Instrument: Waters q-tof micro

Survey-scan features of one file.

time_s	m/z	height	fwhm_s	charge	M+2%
32	239.105	3.6e3	2	-	-
33	258.110	2.5e3	3	-	-
33	155.069	1.4e3	2	-	-
33	118.086	5.8e3	3	-	-
33	162.112	5.0e3	5	-	-
33	241.154	3.6e3	3	1	-
33	280.091	1.4e3	1	-	-
34	232.155	6.4e3	3	1	-
34	371.225	1.9e3	3	1	-
34	674.263	1.8e3	2	2	-
34	415.253	1.4e3	3	-	-
34	122.071	5.8e3	2	-	-
34	144.048	2.6e3	2	-	-
34	681.276	2.5e3	3	2	-
34	715.263	2.2e3	2	2	-
34	146.117	1.8e3	2	-	-
34	116.071	7.0e3	5	1	-
34	305.157	2.8e3	2	-	-
34	327.200	2.3e3	2	-	-
34	89.060	2.3e3	3	-	-
34	187.098	2.1e3	2	-	-
34	365.155	1.9e3	2	-	-
34	131.118	1.5e3	2	-	-
34	261.131	5.5e3	2	1	-
34	277.104	4.6e3	2	-	-
34	321.131	3.7e3	2	1	-
34	730.265	2.0e3	2	-	-
34	688.282	1.9e3	1	2	-
34	723.253	1.6e3	1	1	34
34	173.080	1.5e3	5	-	-
34	283.175	4.0e3	3	-	-
34	217.105	3.3e3	2	-	-
34	202.180	3.2e3	2	1	-
34	195.122	2.4e3	3	-	-
34	187.095	1.7e3	3	-	-
34	275.146	1.5e3	2	-	-
34	136.062	1.4e3	2	-	-
34	737.265	1.4e3	2	1	-
35	133.086	4.4e3	3	-	-
35	239.149	4.4e3	3	1	-
